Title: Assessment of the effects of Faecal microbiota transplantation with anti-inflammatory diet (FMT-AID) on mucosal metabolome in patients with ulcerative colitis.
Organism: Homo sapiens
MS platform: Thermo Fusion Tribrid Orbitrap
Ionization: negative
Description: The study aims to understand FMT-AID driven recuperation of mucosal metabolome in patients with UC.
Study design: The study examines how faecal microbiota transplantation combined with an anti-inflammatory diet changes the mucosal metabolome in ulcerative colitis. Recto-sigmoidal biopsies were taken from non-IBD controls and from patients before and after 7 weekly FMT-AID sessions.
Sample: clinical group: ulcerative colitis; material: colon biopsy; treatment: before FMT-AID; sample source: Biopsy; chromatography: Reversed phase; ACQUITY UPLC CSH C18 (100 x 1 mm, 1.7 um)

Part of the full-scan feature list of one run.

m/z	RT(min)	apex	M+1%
400.129	10.17	1.6e4	-
255.197	10.17	1.4e4	-
165.019	10.17	1.4e4	-
102.938	10.17	1.3e4	-
116.914	10.17	9.1e3	-
231.932	10.20	8.9e4	-
402.359	10.20	7.5e4	-
470.349	10.20	4.0e4	-
325.238	10.20	2.9e4	-
257.212	10.20	2.8e4	-
453.286	10.20	2.6e4	-
377.210	10.20	2.2e4	-
414.323	10.20	1.6e4	-
126.031	10.20	9.8e3	-
72.993	10.20	8.8e3	-
301.112	10.20	8.8e3	-
467.349	10.23	9.2e4	-
580.495	10.23	6.1e4	44
466.167	10.23	5.5e4	24
642.396	10.23	5.2e4	52
424.156	10.23	3.2e4	-
409.191	10.23	2.5e4	-
249.153	10.23	2.3e4	-
407.280	10.23	2.1e4	-
666.060	10.23	1.9e4	-
605.443	10.23	1.6e4	-
394.182	10.23	1.6e4	-
568.495	10.23	1.4e4	-
483.243	10.23	1.3e4	-
303.136	10.23	1.3e4	-
289.148	10.23	1.2e4	-
142.929	10.23	1.2e4	-
186.114	10.23	1.1e4	-
160.976	10.23	1.1e4	-
481.257	10.23	1.0e4	-
323.223	10.23	9.5e3	-
297.163	10.23	9.3e3	-
441.251	10.23	9.0e3	-
599.321	10.26	7.2e4	33
337.239	10.26	6.3e4	21
427.164	10.26	5.9e4	20
267.144	10.26	3.7e4	-
229.181	10.26	3.5e4	-
327.164	10.26	3.0e4	-
408.161	10.26	3.0e4	-
570.466	10.26	2.8e4	44
397.227	10.26	2.1e4	-
452.287	10.26	2.1e4	-
325.196	10.26	2.0e4	-
291.164	10.26	1.9e4	-
531.273	10.26	1.8e4	-
369.228	10.26	1.8e4	-
597.485	10.26	1.6e4	-
207.103	10.26	1.4e4	-
801.549	10.26	1.0e4	-
116.931	10.26	9.8e3	-
114.990	10.26	9.3e3	-
249.113	10.26	8.9e3	-
341.196	10.29	1.1e5	21
385.200	10.29	5.1e4	-
305.212	10.29	4.4e4	-
477.250	10.29	4.0e4	-
363.254	10.29	3.5e4	-
523.287	10.29	2.6e4	-
353.189	10.29	2.0e4	-
369.174	10.29	1.9e4	-
353.179	10.29	1.8e4	-
339.212	10.29	1.4e4	-
621.306	10.29	1.4e4	-
657.332	10.29	1.1e4	-
471.243	10.29	1.0e4	-
285.207	10.32	7.6e4	-
383.223	10.32	5.8e4	-
260.916	10.32	2.5e4	-
325.173	10.32	2.3e4	-
356.979	10.32	1.6e4	-
328.904	10.32	1.5e4	-
662.366	10.32	1.5e4	-
297.208	10.32	1.4e4	-
598.308	10.32	1.2e4	-
145.087	10.32	1.2e4	-
164.927	10.32	1.1e4	-
293.179	10.35	1.1e5	15
192.929	10.35	9.9e4	-
248.961	10.35	9.2e4	-
393.172	10.35	7.5e4	20
328.162	10.35	7.4e4	35
146.923	10.35	6.5e4	-
509.289	10.35	6.5e4	-
158.978	10.35	5.9e4	-
377.273	10.35	5.9e4	19
310.931	10.35	5.8e4	-
407.187	10.35	5.5e4	19
341.207	10.35	5.0e4	-
194.924	10.35	4.3e4	-
828.577	10.35	4.1e4	42
157.012	10.35	4.0e4	-
493.293	10.35	3.7e4	-
365.140	10.35	3.5e4	-
316.948	10.35	3.2e4	-
309.153	10.35	3.1e4	-
337.184	10.35	3.1e4	-
496.304	10.35	3.0e4	-
378.918	10.35	2.4e4	-
800.546	10.35	2.3e4	-
595.289	10.35	2.0e4	-
885.551	10.35	2.0e4	-
666.441	10.35	2.0e4	62
852.578	10.35	1.9e4	-
521.331	10.35	1.9e4	-
304.914	10.35	1.8e4	-
336.160	10.35	1.8e4	-
145.931	10.35	1.7e4	-
476.315	10.35	1.6e4	-
511.310	10.35	1.6e4	-
510.253	10.35	1.6e4	-
311.229	10.35	1.5e4	-
339.188	10.35	1.5e4	-
357.280	10.35	1.2e4	-
258.916	10.35	1.2e4	-
339.268	10.35	1.2e4	-
184.916	10.35	1.2e4	-
479.297	10.35	1.1e4	-
138.020	10.35	1.1e4	-
127.015	10.35	1.0e4	-
104.954	10.35	9.9e3	-
291.160	10.38	5.3e4	-
339.215	10.38	4.1e4	-
90.994	10.38	3.4e4	-
750.529	10.38	3.1e4	39
482.303	10.38	2.4e4	-
226.966	10.38	2.2e4	-
173.926	10.38	2.0e4	-
574.313	10.38	1.9e4	-
339.254	10.38	1.8e4	-
305.189	10.38	1.3e4	-
694.636	10.38	1.2e4	-
331.205	10.41	1.0e5	-
389.270	10.41	6.7e4	-
553.295	10.41	3.9e4	-
408.312	10.41	3.8e4	-
341.233	10.41	2.5e4	-
536.299	10.41	2.1e4	-
277.181	10.41	1.5e4	-
644.394	10.41	1.5e4	-
606.275	10.41	1.1e4	-
376.156	10.44	6.0e4	-
295.238	10.44	3.9e4	-
435.359	10.44	3.5e4	-
311.179	10.44	1.9e4	-
287.223	10.44	1.6e4	-
148.939	10.44	1.0e4	-
267.197	10.47	5.6e4	-
319.238	10.47	5.0e4	-
483.319	10.47	3.4e4	-
311.158	10.47	1.9e4	-
639.463	10.50	9.7e4	-
419.153	10.50	5.2e4	-
455.203	10.50	4.2e4	-
402.150	10.50	3.5e4	-
449.186	10.50	2.8e4	-
378.242	10.50	2.3e4	-
243.197	10.53	1.2e5	-
743.413	10.53	8.7e4	-
353.216	10.53	5.4e4	20
411.215	10.53	3.6e4	-
657.366	10.53	2.9e4	-
786.530	10.53	2.7e4	-
409.273	10.56	3.0e4	-
325.173	10.56	2.3e4	-
311.158	10.56	2.1e4	-
325.175	10.56	1.6e4	-
481.354	10.56	1.4e4	-
381.232	10.56	1.2e4	-
417.286	10.59	1.3e5	25
407.257	10.59	5.3e4	19
586.315	10.59	4.0e4	-
653.345	10.59	4.0e4	-
315.197	10.59	3.3e4	-
429.174	10.59	3.1e4	-
726.564	10.59	2.9e4	-
477.179	10.59	2.1e4	-
299.223	10.59	1.8e4	-
283.228	10.59	1.5e4	-
311.160	10.59	1.5e4	-
566.347	10.59	1.5e4	-
129.936	10.59	1.4e4	-
325.148	10.59	1.3e4	-
436.292	10.59	1.2e4	-
301.112	10.59	1.1e4	-
68.996	10.59	1.0e4	-
101.941	10.59	9.7e3	-
305.176	10.62	8.0e4	18
365.231	10.62	2.7e4	-
717.420	10.62	2.2e4	-
171.103	10.62	1.9e4	-
162.982	10.62	1.5e4	-
339.188	10.62	1.5e4	-
434.276	10.62	1.5e4	-
193.087	10.62	8.4e3	-
459.273	10.65	9.8e4	-
285.244	10.65	7.2e4	18
360.161	10.65	5.4e4	-
389.231	10.65	4.6e4	-
413.231	10.65	3.2e4	-
355.322	10.65	2.4e4	-
325.196	10.65	2.1e4	-
325.120	10.65	1.6e4	-
392.229	10.65	1.6e4	-
311.109	10.65	1.5e4	-
339.132	10.65	1.1e4	-
376.234	10.65	8.8e3	-
528.287	10.68	2.9e4	-
303.200	10.68	2.2e4	-
283.137	10.68	1.7e4	-
264.837	10.68	1.7e4	-
801.549	10.68	1.0e4	-
178.977	10.68	9.1e3	-
518.250	10.71	8.0e4	21
606.303	10.71	7.5e4	-
503.265	10.71	2.2e4	-
520.377	10.71	2.0e4	-
321.211	10.71	1.7e4	-
325.238	10.71	1.6e4	-
495.279	10.71	1.2e4	-
297.162	10.71	1.2e4	-
467.314	10.71	1.0e4	-
886.555	10.71	9.1e3	-
269.212	10.74	1.2e5	16
568.266	10.74	9.0e4	28
417.241	10.74	6.0e4	-
683.337	10.74	4.4e4	-
372.312	10.74	2.9e4	-
355.260	10.74	2.4e4	-
826.562	10.74	2.4e4	51
850.562	10.74	2.3e4	46
600.204	10.74	2.1e4	-
555.273	10.74	1.8e4	-
592.266	10.74	1.6e4	-
810.530	10.74	1.4e4	-
379.269	10.74	1.4e4	-
311.230	10.74	1.3e4	-
453.232	10.74	1.2e4	-
500.296	10.74	1.1e4	-
199.098	10.74	1.1e4	-
557.289	10.74	1.0e4	-
492.346	10.77	8.6e4	26
243.197	10.77	6.1e4	-
313.176	10.77	4.4e4	-
395.244	10.77	4.1e4	-
323.169	10.77	3.3e4	-
284.223	10.77	3.1e4	-
630.387	10.77	3.0e4	-
328.183	10.77	3.0e4	-
311.182	10.77	2.0e4	-
510.292	10.77	1.7e4	-
339.213	10.77	1.5e4	-
130.960	10.77	1.4e4	-
595.495	10.77	1.3e4	-
321.220	10.77	1.3e4	-
459.215	10.77	1.2e4	-
115.934	10.77	1.2e4	-
285.126	10.77	1.1e4	-
832.607	10.77	1.0e4	-
511.304	10.77	9.5e3	-
532.302	10.80	1.2e5	28
408.252	10.80	7.7e4	-
442.167	10.80	5.6e4	21
405.174	10.80	3.9e4	-
91.005	10.80	3.3e4	-
564.240	10.80	2.2e4	-
400.156	10.80	2.0e4	-
130.947	10.80	1.5e4	-
384.161	10.80	1.5e4	-
492.182	10.80	1.5e4	-
142.929	10.80	1.1e4	-
245.049	10.80	8.8e3	-
438.263	10.83	1.2e5	20
305.249	10.83	1.1e5	19
353.201	10.83	4.4e4	-
313.239	10.83	3.8e4	-
437.304	10.83	2.7e4	-
403.164	10.83	1.7e4	-
187.942	10.83	1.7e4	-
464.207	10.83	1.5e4	-
134.922	10.83	1.3e4	-
165.019	10.83	1.3e4	-
118.933	10.83	1.1e4	-
447.333	10.86	1.1e5	23
496.341	10.86	5.6e4	28
299.223	10.86	4.5e4	-
612.331	10.86	4.3e4	-
509.396	10.86	3.2e4	-
464.295	10.86	2.6e4	-
747.400	10.86	2.4e4	-
301.239	10.86	2.3e4	-
335.218	10.86	2.0e4	-
383.236	10.86	1.7e4	-
100.922	10.86	1.3e4	-
535.308	10.86	1.1e4	-
369.301	10.86	9.7e3	-
711.423	10.89	1.2e5	41
632.318	10.89	8.0e4	-
333.220	10.89	6.2e4	-
554.302	10.89	3.7e4	-
458.268	10.89	3.1e4	-
504.310	10.89	2.1e4	-
436.254	10.89	2.1e4	-
494.325	10.89	1.7e4	-
532.341	10.89	1.1e4	-
367.247	10.92	1.1e5	-
335.236	10.92	7.1e4	-
476.258	10.92	3.5e4	-
476.297	10.92	2.5e4	-
339.254	10.92	1.2e4	-
709.408	10.92	1.1e4	-
727.419	10.95	4.7e4	43
489.286	10.95	4.5e4	28
576.204	10.95	3.0e4	-
333.280	10.95	1.2e4	-
242.176	10.95	8.7e3	-
451.283	10.98	9.5e4	-
403.307	10.98	8.9e4	28
477.343	10.98	6.8e4	26
725.402	10.98	2.8e4	-
554.383	10.98	2.5e4	-
467.315	10.98	1.9e4	-
450.271	10.98	1.5e4	-
100.935	10.98	1.4e4	-
339.212	10.98	1.4e4	-
175.078	10.98	1.4e4	-
760.559	10.98	1.3e4	-
481.257	10.98	1.3e4	-
297.163	10.98	1.2e4	-
185.118	10.98	1.1e4	-
760.514	10.98	1.0e4	-
135.030	10.98	1.0e4	-
351.187	10.98	1.0e4	-
72.993	10.98	8.8e3	-
275.169	11.01	1.1e5	17
522.284	11.01	1.0e5	-
668.457	11.01	8.5e4	51
383.190	11.01	7.2e4	-
433.273	11.01	4.2e4	-
435.288	11.01	3.7e4	-
620.293	11.01	3.1e4	-
355.195	11.01	2.6e4	-
401.246	11.01	2.3e4	-
537.416	11.01	2.0e4	-
365.270	11.01	1.9e4	-
544.450	11.01	1.7e4	-
294.179	11.01	1.4e4	-
295.138	11.01	1.4e4	-
379.216	11.01	1.3e4	-
570.283	11.01	1.3e4	-
456.973	11.01	1.2e4	-
445.333	11.01	1.1e4	-
403.262	11.01	1.1e4	-
319.191	11.01	1.1e4	-
355.167	11.01	1.1e4	-
563.336	11.01	1.1e4	-
412.967	11.01	9.7e3	-
533.289	11.01	8.9e3	-
453.232	11.01	7.7e3	-
125.035	11.01	7.7e3	-
513.275	11.03	8.3e4	26
283.264	11.03	6.1e4	21
614.347	11.03	5.6e4	-
483.273	11.03	5.5e4	26
788.546	11.03	4.7e4	-
173.539	11.03	4.3e4	-
375.231	11.03	4.3e4	20
749.583	11.03	4.0e4	51
554.479	11.03	3.8e4	41
470.198	11.03	3.2e4	-
423.252	11.03	2.8e4	25
367.231	11.03	2.6e4	-
431.195	11.03	1.6e4	-
418.245	11.03	1.6e4	-
474.286	11.03	1.6e4	-
467.374	11.03	1.2e4	-
329.270	11.03	1.1e4	-
157.012	11.03	1.0e4	-
701.514	11.03	1.0e4	-
771.519	11.03	1.0e4	-
778.553	11.03	1.0e4	-
557.289	11.03	1.0e4	-
325.246	11.03	1.0e4	-
812.547	11.03	9.3e3	-
257.212	11.06	3.7e4	-
546.393	11.06	3.7e4	35
325.275	11.06	1.7e4	-
694.636	11.06	1.7e4	-
676.306	11.06	1.4e4	-
580.495	11.06	1.2e4	-
156.066	11.06	7.6e3	-
530.302	11.09	1.1e5	25
480.310	11.09	8.8e4	-
626.277	11.09	4.8e4	36
557.321	11.09	2.1e4	-
